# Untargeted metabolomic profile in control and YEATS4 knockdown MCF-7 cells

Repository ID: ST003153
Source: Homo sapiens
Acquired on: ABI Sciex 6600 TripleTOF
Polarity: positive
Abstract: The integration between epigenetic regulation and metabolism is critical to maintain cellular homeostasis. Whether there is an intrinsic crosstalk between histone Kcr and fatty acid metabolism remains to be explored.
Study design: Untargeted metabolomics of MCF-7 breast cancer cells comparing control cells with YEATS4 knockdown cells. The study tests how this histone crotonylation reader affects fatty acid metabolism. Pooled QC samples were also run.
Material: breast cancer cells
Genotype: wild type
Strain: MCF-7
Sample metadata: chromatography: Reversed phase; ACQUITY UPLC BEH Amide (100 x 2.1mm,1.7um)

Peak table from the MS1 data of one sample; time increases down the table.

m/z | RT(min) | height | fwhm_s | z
261.046 | 7.20 | 1.5e4 | 7 | -
170.064 | 7.22 | 2.6e4 | 16 | -
324.073 | 7.23 | 5.3e4 | 7 | -
234.096 | 7.23 | 3.9e4 | 5 | 1
277.114 | 7.24 | 3.8e4 | 3 | -
112.054 | 7.24 | 1.5e4 | 9 | 1
340.095 | 7.28 | 2.6e4 | 3 | 1
329.206 | 7.30 | 2.0e4 | 9 | 1
364.080 | 7.31 | 9.1e4 | 7 | 1
152.062 | 7.31 | 2.0e4 | 7 | 1
291.142 | 7.37 | 1.8e5 | 5 | 1
399.161 | 7.38 | 3.3e4 | 8 | 1
351.713 | 7.38 | 1.7e4 | 4 | 2
234.096 | 7.44 | 2.2e4 | 8 | -
247.104 | 7.44 | 2.0e4 | 6 | -
612.155 | 7.48 | 1.0e5 | 4 | 1
550.151 | 7.48 | 2.2e4 | 4 | 1
594.140 | 7.48 | 1.5e4 | 4 | 1
405.027 | 7.53 | 1.4e5 | 5 | 1
422.051 | 7.55 | 7.5e4 | 3 | 1
603.049 | 7.55 | 2.8e4 | 3 | 1
809.047 | 7.55 | 2.0e4 | 3 | 1
598.094 | 7.56 | 1.5e5 | 3 | 1
581.068 | 7.56 | 7.1e4 | 3 | 1
764.142 | 7.56 | 2.0e4 | 5 | 1
322.090 | 7.60 | 2.1e5 | 3 | 1
286.068 | 7.60 | 4.7e4 | 2 | -
527.145 | 7.60 | 3.0e4 | 3 | 1
276.082 | 7.60 | 2.9e4 | 2 | -
304.077 | 7.61 | 4.1e4 | 3 | 1
344.070 | 7.61 | 2.3e4 | 4 | -
98.987 | 7.62 | 2.1e4 | 20 | -
184.081 | 7.63 | 5.7e6 | 27 | 1
125.003 | 7.63 | 6.8e4 | 24 | -
427.123 | 7.64 | 3.9e4 | 14 | -
367.154 | 7.65 | 8.5e5 | 14 | 1
428.053 | 7.65 | 3.9e4 | 34 | 1
166.068 | 7.65 | 1.5e4 | 24 | -
206.062 | 7.67 | 4.7e4 | 14 | 1
584.156 | 7.67 | 2.9e4 | 4 | -
389.136 | 7.67 | 1.6e4 | 12 | -
550.228 | 7.67 | 1.5e4 | 11 | 1
86.098 | 7.68 | 3.2e4 | 22 | -
584.161 | 7.68 | 1.7e4 | 5 | -
424.119 | 7.70 | 9.4e4 | 2 | 1
389.139 | 7.74 | 1.5e4 | 14 | -
744.113 | 7.80 | 3.4e4 | 5 | 1
484.138 | 7.81 | 3.1e4 | 4 | -
464.096 | 7.81 | 2.5e4 | 5 | 1
613.186 | 7.82 | 1.5e6 | 2 | 1
307.095 | 7.82 | 3.4e5 | 4 | 2
635.168 | 7.82 | 3.2e4 | 6 | 1
796.256 | 7.82 | 2.2e4 | 4 | 1
203.157 | 7.85 | 3.3e4 | 9 | 1
635.163 | 7.85 | 2.9e4 | 7 | 1
955.661 | 7.88 | 2.1e4 | 3 | -
955.780 | 7.89 | 1.8e4 | 2 | -
955.533 | 7.89 | 1.8e4 | 2 | -
234.095 | 7.90 | 3.7e4 | 4 | 1
123.059 | 7.90 | 2.2e4 | 6 | -
611.338 | 7.91 | 3.2e4 | 2 | 2
611.587 | 7.91 | 3.0e4 | 2 | -
814.781 | 7.91 | 1.7e4 | 2 | 3
1152.461 | 7.91 | 1.5e4 | 3 | 1
888.822 | 7.95 | 5.4e4 | 2 | 3
667.119 | 7.95 | 1.6e4 | 3 | 2
437.278 | 7.99 | 2.1e4 | 4 | 2
863.704 | 7.99 | 1.5e4 | 5 | 3
375.238 | 8.00 | 7.6e4 | 3 | 1
971.672 | 8.00 | 3.4e4 | 3 | -
971.793 | 8.00 | 2.7e4 | 3 | -
971.422 | 8.00 | 2.5e4 | 3 | 2
863.930 | 8.00 | 2.0e4 | 3 | -
863.819 | 8.00 | 1.8e4 | 4 | -
972.049 | 8.00 | 1.7e4 | 3 | -
188.123 | 8.00 | 1.7e4 | 3 | 2
948.256 | 8.03 | 5.4e4 | 3 | 2
948.003 | 8.03 | 3.2e4 | 3 | 2
508.022 | 8.03 | 1.5e4 | 18 | -
262.061 | 8.06 | 2.0e5 | 46 | 1
247.103 | 8.06 | 1.7e4 | 9 | -
242.653 | 8.09 | 4.6e5 | 4 | 2
484.296 | 8.09 | 1.6e5 | 4 | 1
705.061 | 8.10 | 3.4e4 | 3 | 3
717.896 | 8.12 | 1.8e4 | 3 | 1
709.823 | 8.19 | 5.0e4 | 5 | 1
710.253 | 8.19 | 4.0e4 | 4 | -
828.460 | 8.19 | 3.2e4 | 4 | -
621.344 | 8.19 | 2.5e4 | 5 | -
709.681 | 8.19 | 2.3e4 | 5 | 1
993.548 | 8.19 | 2.2e4 | 5 | 1
621.220 | 8.19 | 2.0e4 | 5 | 2
993.951 | 8.19 | 1.8e4 | 5 | -
993.347 | 8.19 | 1.8e4 | 5 | 1
621.596 | 8.19 | 1.7e4 | 5 | -
828.791 | 8.19 | 1.5e4 | 4 | -
709.966 | 8.20 | 5.3e4 | 5 | -
710.108 | 8.20 | 5.2e4 | 4 | -
828.123 | 8.20 | 4.8e4 | 4 | -
827.956 | 8.20 | 4.1e4 | 5 | 3
621.469 | 8.20 | 2.7e4 | 4 | -
710.395 | 8.20 | 2.6e4 | 4 | -
993.749 | 8.20 | 2.5e4 | 4 | 1
710.538 | 8.20 | 1.7e4 | 5 | -
827.789 | 8.20 | 1.7e4 | 4 | -
130.090 | 8.26 | 3.2e4 | 13 | 1
147.117 | 8.26 | 2.9e4 | 10 | -
84.083 | 8.26 | 1.9e4 | 11 | 1
189.166 | 8.35 | 4.3e4 | 7 | 1
175.126 | 8.45 | 2.0e5 | 80 | -
399.161 | 8.46 | 3.2e4 | 58 | -
246.191 | 8.50 | 1.6e5 | 4 | 1
144.107 | 8.51 | 2.1e4 | 7 | 1
161.134 | 8.51 | 2.0e4 | 7 | 1
357.264 | 8.56 | 4.4e4 | 7 | 1
243.168 | 8.61 | 4.9e4 | 5 | 2
369.265 | 8.68 | 6.7e4 | 7 | 1
110.075 | 8.88 | 8.3e4 | 74 | -
156.082 | 8.90 | 1.2e5 | 73 | 1
338.356 | 10.02 | 2.4e4 | 17 | -
